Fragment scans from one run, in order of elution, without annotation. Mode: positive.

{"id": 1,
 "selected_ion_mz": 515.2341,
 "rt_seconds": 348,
 "x": [143.016,159.086,353.085,513.205,343.130,269.086,161.027,269.201,133.040,105.005],
 "h": [100,47,44,42,40,39,38,36,31,29]}

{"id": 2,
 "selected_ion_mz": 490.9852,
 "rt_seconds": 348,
 "x": [315.123,353.069,147.043,121.031,389.055,223.093,489.316,132.079,371.075,454.804],
 "h": [100,98,90,74,61,58,58,57,56,54]}

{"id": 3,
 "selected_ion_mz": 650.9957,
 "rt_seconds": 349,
 "x": [337.109,240.108,307.167,488.048,363.180,144.087,310.160,371.080,230.924,609.183],
 "h": [100,48,44,44,42,41,39,38,37,37]}

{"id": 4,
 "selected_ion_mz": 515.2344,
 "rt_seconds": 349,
 "x": [143.017,105.006,133.029,212.136,143.038,115.019,118.915,145.010,250.166,257.964],
 "h": [100,47,40,34,33,32,32,32,31,29]}

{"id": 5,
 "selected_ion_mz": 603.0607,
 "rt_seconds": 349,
 "x": [289.151,177.027,233.093,290.159,158.920,121.068,307.165,377.278,337.107,146.059],
 "h": [100,29,27,21,14,14,13,11,11,10]}

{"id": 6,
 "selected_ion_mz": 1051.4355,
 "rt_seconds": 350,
 "x": [537.393,538.394,539.395,540.425,217.832,537.299,307.673,407.067,494.440,789.822],
 "h": [100,50,18,6,6,6,6,6,6,5]}

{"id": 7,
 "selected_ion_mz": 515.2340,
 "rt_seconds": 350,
 "x": [143.017,115.021,250.080,250.178,115.036,144.927,335.112,107.975,275.858,388.287],
 "h": [100,69,63,60,42,41,40,39,39,38]}

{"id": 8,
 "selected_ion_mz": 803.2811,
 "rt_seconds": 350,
 "x": [537.395,538.398,539.396,289.162,489.998,365.163,286.005,539.330,363.385,369.208],
 "h": [100,42,13,8,6,6,6,6,5,5]}

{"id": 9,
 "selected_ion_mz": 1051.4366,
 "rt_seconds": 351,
 "x": [537.393,538.396,539.399,340.206],
 "h": [100,41,15,4]}

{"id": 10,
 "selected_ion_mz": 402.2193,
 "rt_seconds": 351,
 "x": [283.261,284.261,163.889,285.269,274.138,149.829,95.081,139.885,294.134,194.003],
 "h": [100,54,20,19,18,18,14,14,14,13]}

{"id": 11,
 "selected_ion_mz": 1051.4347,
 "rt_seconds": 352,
 "x": [537.394,538.394,539.396,540.393],
 "h": [100,36,18,6]}

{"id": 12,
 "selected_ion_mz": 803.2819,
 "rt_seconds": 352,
 "x": [537.396,538.400,283.721,284.278,243.942,508.744,156.945,337.137,596.245,340.846],
 "h": [100,42,15,14,14,13,11,11,11,11]}

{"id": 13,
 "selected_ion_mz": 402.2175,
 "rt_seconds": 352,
 "x": [283.263,284.267,109.104,229.080,192.951,285.272,194.125,301.187,278.081,187.909],
 "h": [100,22,15,12,11,11,10,9,8,8]}

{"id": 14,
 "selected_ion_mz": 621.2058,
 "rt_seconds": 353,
 "x": [537.397,240.960,242.954,166.909,554.536,224.742,619.687,491.092,243.128,218.950],
 "h": [100,97,77,55,51,49,48,46,44,43]}

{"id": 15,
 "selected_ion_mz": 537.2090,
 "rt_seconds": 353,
 "x": [535.370,216.990,534.359,199.076,507.264,409.194,461.541,262.033,102.069,369.204],
 "h": [100,74,74,73,69,67,67,65,62,62]}

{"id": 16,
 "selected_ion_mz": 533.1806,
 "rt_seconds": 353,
 "x": [502.242,167.012,439.779,143.015,266.986,497.379,128.954,353.124,487.324,273.108],
 "h": [100,98,98,96,96,94,92,83,83,77]}

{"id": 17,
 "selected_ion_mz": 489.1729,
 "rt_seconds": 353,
 "x": [324.171,135.085,267.096,309.117,229.035,302.023,276.923,444.219,451.218,160.995],
 "h": [100,93,85,83,81,76,75,75,75,70]}

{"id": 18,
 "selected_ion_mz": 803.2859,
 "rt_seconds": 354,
 "x": [537.393,801.484,538.403,540.398,380.204,503.818,311.086,507.147,592.097,389.186],
 "h": [100,78,38,32,26,16,16,15,15,14]}

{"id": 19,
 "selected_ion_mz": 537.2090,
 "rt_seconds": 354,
 "x": [485.190,199.157,363.176,257.919,369.213,508.765,348.742,435.208,223.952,234.991],
 "h": [100,96,95,93,93,93,89,84,82,80]}

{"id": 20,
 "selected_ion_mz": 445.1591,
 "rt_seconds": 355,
 "x": [234.997,147.016,254.196,383.155,348.932,201.097,297.148,292.028,154.971,413.132],
 "h": [100,98,93,88,83,79,79,76,74,69]}

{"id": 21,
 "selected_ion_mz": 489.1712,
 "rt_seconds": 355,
 "x": [419.174,365.137,437.179,288.004,273.993,432.852,121.062,130.073,132.076,333.794],
 "h": [100,83,81,78,67,60,59,57,54,54]}

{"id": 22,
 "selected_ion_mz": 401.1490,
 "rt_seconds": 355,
 "x": [283.262,284.260,241.151,176.035,344.289,143.076,399.286,315.747],
 "h": [100,65,48,39,36,29,29,15]}

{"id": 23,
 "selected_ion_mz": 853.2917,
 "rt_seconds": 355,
 "x": [537.389,291.112,289.116,543.107,276.930,410.213,295.175,230.075,233.049,388.138],
 "h": [100,55,52,46,45,42,41,38,37,37]}

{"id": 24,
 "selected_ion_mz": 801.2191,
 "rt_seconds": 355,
 "x": [538.386,537.428,537.386,687.013,480.877,538.397,444.218,411.859,464.148,167.097],
 "h": [100,86,69,60,57,54,52,51,50,49]}

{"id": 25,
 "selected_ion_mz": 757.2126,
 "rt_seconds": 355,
 "x": [371.159,374.952,289.123,641.304,488.052,437.145,251.083,706.259,134.996,446.801],
 "h": [100,83,74,74,71,64,61,61,60,60]}

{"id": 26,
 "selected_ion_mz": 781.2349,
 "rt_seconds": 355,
 "x": [537.384,98.986,183.145,362.959,233.195,269.202,538.387,537.307,192.951,371.159],
 "h": [100,37,36,35,34,33,32,31,30,30]}

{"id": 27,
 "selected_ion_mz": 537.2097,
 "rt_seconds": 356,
 "x": [251.828,190.946,369.205,121.069,521.608,144.934,276.073,129.991,441.011,484.896],
 "h": [100,96,94,91,91,89,89,87,87,81]}

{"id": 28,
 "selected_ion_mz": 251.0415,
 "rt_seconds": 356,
 "x": [133.069,191.075,167.071,192.082,166.073,128.050,134.069,180.034,220.076,105.070],
 "h": [100,66,56,51,49,48,48,46,46,45]}

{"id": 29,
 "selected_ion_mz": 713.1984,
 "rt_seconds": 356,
 "x": [470.144,488.176,700.496,141.059,417.346,166.087,567.067,156.073,435.258,199.092],
 "h": [100,98,98,91,89,87,87,81,81,79]}

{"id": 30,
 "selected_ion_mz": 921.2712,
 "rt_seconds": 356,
 "x": [407.183,537.393,408.182,789.994,538.391,453.942,677.974,539.395,321.925,409.189],
 "h": [100,37,32,26,15,13,11,10,9,9]}

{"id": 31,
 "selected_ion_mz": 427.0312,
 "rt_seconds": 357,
 "x": [171.067,229.109,185.083,272.161,186.090,158.070,211.099,214.125,230.115,173.083],
 "h": [100,58,48,35,32,24,19,18,17,14]}

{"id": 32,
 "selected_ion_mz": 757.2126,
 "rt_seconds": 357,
 "x": [290.109,233.041,622.205,121.069,408.208,407.176,132.062,366.940,355.071,128.954],
 "h": [100,99,87,85,83,81,75,75,68,67]}

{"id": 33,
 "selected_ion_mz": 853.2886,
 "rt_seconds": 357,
 "x": [537.395,408.178,538.403,337.131,850.026,162.935,407.165,335.264,196.807,327.850],
 "h": [100,95,88,73,69,68,68,67,61,60]}

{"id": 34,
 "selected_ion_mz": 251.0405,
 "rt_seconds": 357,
 "x": [191.072,133.067,192.074,128.054,220.074,105.071,159.056,233.095,194.100,166.077],
 "h": [100,99,73,46,36,35,35,35,34,30]}

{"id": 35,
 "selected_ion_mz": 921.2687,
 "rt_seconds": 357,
 "x": [407.181,537.394,538.397,408.187,789.984,677.991,247.930,453.950,657.990,539.389],
 "h": [100,85,44,29,26,25,18,16,14,13]}

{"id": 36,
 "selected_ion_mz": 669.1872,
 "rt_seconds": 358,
 "x": [259.113,228.141,139.078,407.208,258.146,406.710,227.136,288.924,435.894,99.044],
 "h": [100,84,78,78,76,75,73,70,69,67]}

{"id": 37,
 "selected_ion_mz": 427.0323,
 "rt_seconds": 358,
 "x": [229.105,171.069,185.085,230.117,173.084,207.113,157.062,158.911,218.079,120.977],
 "h": [100,89,66,65,58,47,44,43,41,39]}

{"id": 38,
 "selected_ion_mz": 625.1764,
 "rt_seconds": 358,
 "x": [375.199,372.175,238.194,311.146,214.107,135.087,407.192,372.966,381.245,347.176],
 "h": [100,79,63,56,55,54,54,52,47,46]}

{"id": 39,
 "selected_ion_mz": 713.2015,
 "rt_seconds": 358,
 "x": [371.163,608.938,427.199,656.998,219.079,315.193,392.180,187.058,378.080,565.117],
 "h": [100,65,50,50,49,49,49,48,46,46]}

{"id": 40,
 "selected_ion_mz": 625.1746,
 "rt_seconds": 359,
 "x": [473.045,245.841,198.144,221.931,111.043,513.270,359.858,155.065,443.275,537.387],
 "h": [100,75,71,69,65,65,57,56,56,56]}

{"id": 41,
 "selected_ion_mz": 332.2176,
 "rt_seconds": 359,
 "x": [240.266,190.098,241.266,196.992,120.090,162.986,227.090,303.328,238.255,330.320],
 "h": [100,29,29,28,26,26,25,24,22,22]}

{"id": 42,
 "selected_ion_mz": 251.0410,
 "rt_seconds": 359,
 "x": [192.081,191.069,160.014,223.098,129.060,161.033,128.051,193.084,137.067,178.133],
 "h": [100,92,63,52,48,47,46,46,45,43]}

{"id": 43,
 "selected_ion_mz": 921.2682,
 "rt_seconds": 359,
 "x": [537.390,789.982,538.399,565.960,357.144,677.982,408.186,539.402,319.945,407.185],
 "h": [100,90,75,65,57,45,42,42,42,42]}

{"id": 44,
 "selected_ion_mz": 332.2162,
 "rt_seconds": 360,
 "x": [240.269,109.041,275.762,212.245,241.268,195.100,160.957,106.983,332.218,121.010],
 "h": [100,48,48,42,42,38,32,31,30,29]}

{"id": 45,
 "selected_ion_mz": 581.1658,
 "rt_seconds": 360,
 "x": [411.174,303.204,331.178,365.136,411.069,243.970,443.091,230.118,199.090,259.107],
 "h": [100,97,95,85,85,82,80,77,73,72]}

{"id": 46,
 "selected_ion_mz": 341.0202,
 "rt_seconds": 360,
 "x": [181.085,311.796,173.028,109.058,155.083,175.036,148.051,147.074,166.060,121.030],
 "h": [100,30,29,28,27,27,26,25,25,24]}

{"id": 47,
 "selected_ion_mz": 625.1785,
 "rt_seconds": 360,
 "x": [622.410,371.166,621.414,375.203,485.200,520.088,598.707,358.150,611.273,237.267],
 "h": [100,83,68,67,65,64,64,62,62,58]}

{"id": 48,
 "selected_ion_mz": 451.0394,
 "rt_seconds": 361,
 "x": [449.291,369.144,405.170,351.128,157.834,367.178,282.870,296.826,319.070,162.146],
 "h": [100,97,61,47,33,32,30,28,28,28]}

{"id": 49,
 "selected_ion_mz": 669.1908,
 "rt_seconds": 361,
 "x": [337.148,358.160,257.198,289.205,371.149,559.073,385.098,537.396,578.208,357.139],
 "h": [100,91,79,70,70,70,67,65,65,61]}

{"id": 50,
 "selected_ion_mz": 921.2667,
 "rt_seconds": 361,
 "x": [537.393,405.160,357.159,565.957,657.971,677.969,339.931,565.990,539.257,789.982],
 "h": [100,74,65,51,45,45,44,40,34,34]}

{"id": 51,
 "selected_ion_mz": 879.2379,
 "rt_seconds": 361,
 "x": [365.137,371.164,538.395,361.241,365.171,243.945,105.071,357.216,540.417,366.137],
 "h": [100,67,56,53,35,34,32,29,29,28]}

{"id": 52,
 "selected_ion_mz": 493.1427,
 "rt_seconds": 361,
 "x": [121.066,171.061,416.237,405.165,383.156,419.173,487.468,287.156,199.093,145.063],
 "h": [100,96,62,57,54,54,53,52,49,48]}

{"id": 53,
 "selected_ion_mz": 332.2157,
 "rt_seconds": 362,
 "x": [240.266,202.038,241.272,136.109,220.052,162.062,330.161],
 "h": [100,26,25,22,20,18,18]}

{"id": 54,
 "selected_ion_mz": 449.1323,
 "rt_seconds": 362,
 "x": [423.144,351.120,401.154,344.275,199.092,291.026,365.075,383.171,227.976,258.991],
 "h": [100,92,84,64,61,60,60,60,59,59]}

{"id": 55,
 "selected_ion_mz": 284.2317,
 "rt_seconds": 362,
 "x": [128.986,240.077,226.146,180.077,239.095],
 "h": [100,92,84,76,61]}

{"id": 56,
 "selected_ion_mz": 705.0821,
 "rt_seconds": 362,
 "x": [357.150,371.166,372.165,358.144,533.145,156.945,335.137,454.088,232.982,632.259],
 "h": [100,50,48,42,42,38,36,35,33,33]}

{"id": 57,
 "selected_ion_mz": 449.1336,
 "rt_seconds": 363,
 "x": [405.175,215.006,350.797,337.169,401.178,233.149,320.967,385.343,308.969,441.173],
 "h": [100,69,69,68,65,63,63,63,62,62]}

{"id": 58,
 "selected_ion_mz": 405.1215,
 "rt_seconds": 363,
 "x": [133.066,171.072,283.271,293.120,240.978,173.032,200.087,294.136,279.000,162.978],
 "h": [100,37,35,33,32,28,28,26,25,24]}

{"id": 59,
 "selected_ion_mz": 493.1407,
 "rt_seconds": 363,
 "x": [121.064,419.176,365.160,365.134,260.004,371.165,122.066,394.441,351.140,356.148],
 "h": [100,54,36,32,32,31,29,27,26,26]}

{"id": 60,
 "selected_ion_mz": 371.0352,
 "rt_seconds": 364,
 "x": [142.159,182.917,100.121,169.156,105.073,243.003,244.000,121.105,268.271,247.012],
 "h": [100,57,50,48,46,45,44,37,37,36]}

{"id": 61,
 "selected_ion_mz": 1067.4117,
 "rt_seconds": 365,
 "x": [537.381,554.369,357.140,372.163,240.926,339.912,545.917,327.929,371.162,378.839],
 "h": [100,74,50,49,44,42,42,39,38,37]}

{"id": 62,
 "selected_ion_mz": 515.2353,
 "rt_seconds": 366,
 "x": [143.016,115.022,105.000,133.032,513.283,317.149,130.066,144.015,159.079,315.153],
 "h": [100,42,34,32,21,16,16,14,14,13]}

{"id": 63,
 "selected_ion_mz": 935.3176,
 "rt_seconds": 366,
 "x": [421.232,422.239,419.179,321.147,221.053,146.984,458.173,322.153,589.774,395.410],
 "h": [100,29,23,19,10,8,5,5,5,5]}

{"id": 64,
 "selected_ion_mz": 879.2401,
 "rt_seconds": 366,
 "x": [365.136,366.137,537.392,538.396,209.235,372.158,706.746,479.813,271.767,854.192],
 "h": [100,48,34,18,11,10,10,10,9,9]}

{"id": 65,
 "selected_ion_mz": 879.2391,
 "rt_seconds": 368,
 "x": [365.133,366.140,537.393,538.400,371.168,185.084,539.399,258.127,367.238,257.034],
 "h": [100,48,35,21,14,13,12,11,10,10]}

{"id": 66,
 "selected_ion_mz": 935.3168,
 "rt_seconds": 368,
 "x": [419.183,421.230,420.192,537.387,321.138,421.186,344.980,719.326,185.109,422.244],
 "h": [100,45,43,20,17,16,12,11,10,10]}

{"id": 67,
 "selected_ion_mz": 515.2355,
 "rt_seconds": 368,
 "x": [143.015,115.022,105.000,145.014,111.121,105.071,437.998,208.022,310.023,371.152],
 "h": [100,76,54,47,35,31,31,30,28,28]}

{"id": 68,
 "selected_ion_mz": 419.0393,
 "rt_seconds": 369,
 "x": [279.110,107.088,417.297,401.189,322.191,193.023,403.189,174.896,285.103,106.995],
 "h": [100,85,75,73,69,65,65,60,52,44]}

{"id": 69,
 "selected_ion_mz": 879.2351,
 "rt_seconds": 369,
 "x": [365.132,538.403,537.385,366.137,371.163,133.091,313.097,106.859,365.071,107.967],
 "h": [100,14,11,10,8,7,6,6,6,5]}

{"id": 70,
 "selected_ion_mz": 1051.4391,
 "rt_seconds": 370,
 "x": [537.393,538.393,539.392],
 "h": [100,33,10]}

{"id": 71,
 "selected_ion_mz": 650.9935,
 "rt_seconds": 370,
 "x": [497.990,206.972,298.198,357.113,228.887,325.102,537.389,583.540,189.059,280.975],
 "h": [100,94,85,84,82,82,82,82,78,73]}

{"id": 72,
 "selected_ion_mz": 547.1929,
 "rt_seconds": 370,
 "x": [163.115,380.087,217.080,121.101,410.172,170.097,231.090,517.375,402.338,485.185],
 "h": [100,76,75,73,73,70,68,67,65,60]}

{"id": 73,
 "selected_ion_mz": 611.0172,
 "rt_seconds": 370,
 "x": [475.172,445.125,384.094,397.081,335.115,397.200,121.064,355.078,562.092,298.914],
 "h": [100,52,51,49,40,39,39,37,36,34]}

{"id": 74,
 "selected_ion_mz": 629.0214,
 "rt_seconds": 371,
 "x": [121.029,325.105,475.155,371.182,279.065,294.086,264.067,293.077,167.084,182.096],
 "h": [100,52,32,22,21,19,17,16,15,14]}

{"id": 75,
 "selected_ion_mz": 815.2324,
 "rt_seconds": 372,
 "x": [538.390,223.139,236.966,287.163,441.081,371.161,541.688,331.172,543.649,811.308],
 "h": [100,79,77,76,76,73,73,71,70,69]}

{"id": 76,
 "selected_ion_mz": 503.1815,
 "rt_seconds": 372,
 "x": [217.024,236.225,148.111,259.102,397.109,269.985,129.074,371.142,311.019,309.025],
 "h": [100,87,84,80,78,76,75,75,73,69]}

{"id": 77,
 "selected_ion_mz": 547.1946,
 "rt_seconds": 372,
 "x": [545.386,250.081,442.235,158.918,457.240,481.269,343.225,246.996,278.900,486.185],
 "h": [100,98,98,93,93,88,71,67,67,67]}

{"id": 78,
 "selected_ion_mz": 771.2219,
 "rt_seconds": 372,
 "x": [507.273,376.189,169.081,264.296,525.287,679.302,104.997,262.097,540.392,685.367],
 "h": [100,59,52,51,51,48,47,47,47,47]}

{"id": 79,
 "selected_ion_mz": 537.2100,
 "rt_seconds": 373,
 "x": [369.210,494.555,506.994,283.258,300.223,199.092,399.166,107.969,211.056,426.248],
 "h": [100,53,52,50,50,49,49,44,43,43]}

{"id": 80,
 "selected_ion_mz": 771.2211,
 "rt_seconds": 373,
 "x": [537.376,148.989,537.410,232.093,331.176,202.069,243.124,292.247,155.063,128.952],
 "h": [100,88,85,84,75,74,74,71,69,66]}

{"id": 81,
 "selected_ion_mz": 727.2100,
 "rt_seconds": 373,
 "x": [199.107,385.167,155.068,634.783,257.133,419.235,199.091,186.088,463.259,185.076],
 "h": [100,98,93,91,89,89,88,81,81,75]}

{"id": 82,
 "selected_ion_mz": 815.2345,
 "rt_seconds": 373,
 "x": [537.390,369.893,244.071,789.922,537.442,131.012,656.957,573.083,540.390,135.001],
 "h": [100,32,28,24,24,23,22,21,20,20]}

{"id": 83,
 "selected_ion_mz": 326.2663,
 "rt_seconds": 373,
 "x": [186.223,216.995,184.208,324.163,134.946,160.954,171.012,162.975,184.884,204.082],
 "h": [100,70,62,62,50,50,50,46,43,31]}

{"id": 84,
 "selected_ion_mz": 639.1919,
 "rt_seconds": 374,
 "x": [171.061,525.192,598.545,264.956,301.206,443.715,402.011,537.391,540.406,304.150],
 "h": [100,76,76,75,75,75,73,73,73,71]}

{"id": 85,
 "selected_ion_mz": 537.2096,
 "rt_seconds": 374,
 "x": [369.201,534.357,127.038,144.958,171.093,435.772,385.168,366.696,385.097,510.297],
 "h": [100,81,70,70,65,62,61,59,59,59]}

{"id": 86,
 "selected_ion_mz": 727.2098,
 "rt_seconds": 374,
 "x": [641.351,171.064,218.090,236.231,586.130,143.133,449.194,200.093,259.123,303.133],
 "h": [100,51,40,40,39,38,37,36,36,35]}

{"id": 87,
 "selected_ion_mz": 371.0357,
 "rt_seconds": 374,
 "x": [107.053,263.297,285.019,161.095,142.153,301.151,142.080,131.094,125.125,324.299],
 "h": [100,94,90,85,83,79,77,73,69,52]}

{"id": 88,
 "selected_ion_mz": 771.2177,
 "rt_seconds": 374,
 "x": [375.391,537.397,324.883,701.633,669.462,409.181,435.922,245.039,365.154,254.091],
 "h": [100,73,66,53,50,49,49,46,46,44]}

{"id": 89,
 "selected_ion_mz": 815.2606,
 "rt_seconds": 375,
 "x": [537.391,538.393,539.394,301.137],
 "h": [100,42,14,7]}

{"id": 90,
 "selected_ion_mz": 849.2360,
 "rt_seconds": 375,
 "x": [537.395,335.136,538.397,164.930,371.177,189.179,551.885,219.123,458.714,115.955],
 "h": [100,49,38,34,30,30,29,29,29,27]}

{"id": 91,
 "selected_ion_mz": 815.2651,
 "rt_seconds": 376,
 "x": [537.394,538.399,539.397,301.139,540.397],
 "h": [100,33,12,4,4]}

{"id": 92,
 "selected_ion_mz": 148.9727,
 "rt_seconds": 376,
 "x": [121.029],
 "h": [100]}

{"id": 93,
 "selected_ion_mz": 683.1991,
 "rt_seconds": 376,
 "x": [597.315,185.079,371.169,218.078,260.151,151.084,598.309,507.420,186.089,683.205],
 "h": [100,70,68,54,47,47,46,41,38,38]}

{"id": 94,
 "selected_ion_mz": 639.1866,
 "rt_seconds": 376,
 "x": [553.298,155.071,200.100,301.139,199.094,170.079,185.088,391.297,186.093,391.185],
 "h": [100,91,71,67,58,52,52,52,51,51]}

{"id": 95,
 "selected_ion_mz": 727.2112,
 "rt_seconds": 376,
 "x": [262.110,641.350,215.086,161.083,369.216,705.117,170.084,235.110,169.091,711.028],
 "h": [100,87,79,75,75,72,69,69,67,67]}

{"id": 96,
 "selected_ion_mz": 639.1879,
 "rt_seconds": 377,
 "x": [553.289,375.200,271.143,391.178,172.063,361.197,292.256,315.175,199.107,287.140],
 "h": [100,94,83,60,59,59,54,54,50,48]}

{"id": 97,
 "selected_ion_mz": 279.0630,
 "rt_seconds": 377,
 "x": [149.024,121.029,150.028],
 "h": [100,22,12]}

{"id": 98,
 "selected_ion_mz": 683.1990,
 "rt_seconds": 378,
 "x": [680.449,401.991,187.088,274.129,403.197,679.445,257.143,271.250,437.162,271.171],
 "h": [100,83,82,78,77,77,75,75,75,73]}

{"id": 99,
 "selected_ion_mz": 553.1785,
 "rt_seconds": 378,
 "x": [551.358,465.235,156.075,311.051,462.024,171.064,149.014,271.157,292.872,331.185],
 "h": [100,17,12,10,9,9,9,9,9,9]}

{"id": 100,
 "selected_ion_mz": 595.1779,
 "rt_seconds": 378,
 "x": [509.267,510.268,200.100,127.039,271.150,171.059,347.166,140.077,510.949,112.048],
 "h": [100,73,63,62,62,59,42,38,35,35]}

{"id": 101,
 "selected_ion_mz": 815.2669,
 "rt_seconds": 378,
 "x": [537.393,538.396,539.395,301.138,540.385],
 "h": [100,38,19,8,5]}

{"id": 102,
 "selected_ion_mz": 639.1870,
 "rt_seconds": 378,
 "x": [199.100,347.168,127.044,148.048,199.128,126.068,184.898,301.149,371.148,217.063],
 "h": [100,85,67,56,56,55,53,53,53,52]}

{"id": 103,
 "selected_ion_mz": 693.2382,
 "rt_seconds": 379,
 "x": [538.280,533.939,433.855,288.939,536.905,371.211,371.161,648.962,676.681,170.089],
 "h": [100,96,89,75,75,73,71,71,71,69]}

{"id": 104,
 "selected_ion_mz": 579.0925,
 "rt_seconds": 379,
 "x": [301.141,241.955,168.940,240.961,302.142,259.994,222.943,385.171,577.522,190.949],
 "h": [100,48,41,41,41,39,36,33,33,31]}

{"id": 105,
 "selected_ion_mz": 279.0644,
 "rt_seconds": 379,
 "x": [149.024,150.029,121.024,222.106,174.999,205.101,158.925,140.929,219.123,206.109],
 "h": [100,34,31,21,21,20,17,15,15,14]}

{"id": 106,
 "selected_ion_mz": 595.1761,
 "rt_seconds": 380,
 "x": [509.283,371.163,199.094,537.393,155.073,496.273,287.147,324.213,271.144,411.160],
 "h": [100,91,80,71,70,66,61,60,59,59]}

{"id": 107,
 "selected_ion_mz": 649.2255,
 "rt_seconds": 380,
 "x": [481.252,385.187,428.449,371.173,644.942,291.116,548.524,603.424,565.125,482.265],
 "h": [100,56,49,45,43,38,37,37,36,35]}

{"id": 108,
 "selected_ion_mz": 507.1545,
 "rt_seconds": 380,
 "x": [155.068,421.223,505.335,422.206,437.159,156.071,243.127,372.147,429.212,460.130],
 "h": [100,96,56,45,39,36,36,36,36,36]}

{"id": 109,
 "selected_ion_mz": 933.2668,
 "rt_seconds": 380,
 "x": [537.393,538.389,419.180,420.184,539.388,282.876,473.148,170.991,375.152,540.380],
 "h": [100,36,26,22,10,9,9,8,7,7]}

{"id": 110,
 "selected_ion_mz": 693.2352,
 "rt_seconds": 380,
 "x": [460.770,371.152,525.287,628.909,371.174,691.454,641.343,158.958,109.066,389.173],
 "h": [100,82,73,68,65,63,62,61,59,58]}

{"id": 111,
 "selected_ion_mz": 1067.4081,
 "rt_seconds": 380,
 "x": [553.368,554.375,537.385,371.158,556.380,720.323,706.894,265.949,251.073,276.873],
 "h": [100,59,50,41,36,36,34,33,32,31]}

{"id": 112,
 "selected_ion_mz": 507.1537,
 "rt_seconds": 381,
 "x": [421.224,171.063,505.330,243.121,188.067,381.178,132.079,365.847,198.102,385.203],
 "h": [100,70,69,50,43,40,34,33,31,31]}

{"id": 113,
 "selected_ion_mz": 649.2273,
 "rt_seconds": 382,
 "x": [371.160,331.181,136.100,584.114,328.838,132.990,212.069,562.192,310.893,539.136],
 "h": [100,95,82,81,75,72,72,70,67,67]}

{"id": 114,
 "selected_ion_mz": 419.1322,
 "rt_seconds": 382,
 "x": [293.138,155.065,410.810,333.160,416.790,302.971,295.151,215.170,297.244,300.054],
 "h": [100,58,52,50,49,41,39,38,37,34]}

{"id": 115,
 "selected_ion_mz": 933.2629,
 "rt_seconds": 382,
 "x": [537.394,538.401,419.185,177.798,322.149,420.302,421.247,374.309,476.223,634.704],
 "h": [100,40,29,28,28,25,25,23,23,22]}

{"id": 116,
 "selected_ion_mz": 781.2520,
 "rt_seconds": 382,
 "x": [538.395,209.080,537.391,371.170,561.296,268.161,484.200,372.175,402.247,141.130],
 "h": [100,75,73,69,69,64,64,59,59,55]}

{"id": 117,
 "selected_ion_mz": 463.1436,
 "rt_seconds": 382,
 "x": [377.187,337.160,188.072,243.040,398.403,337.133,367.222,403.169,95.089,111.042],
 "h": [100,48,46,43,43,42,41,39,37,37]}

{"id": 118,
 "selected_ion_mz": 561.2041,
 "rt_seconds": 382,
 "x": [371.158,393.232,379.672,260.807,514.496,485.352,148.082,507.083,509.978,529.547],
 "h": [100,80,72,63,57,55,53,53,53,48]}

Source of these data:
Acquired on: maXis
Method: Bruker maXis qTOF, positive ESI, C18 reversed phase LC-MS/MS
Material: natural product library compound MLS001049027
Run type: standard
Title: NIH Natural Products Library
Accession: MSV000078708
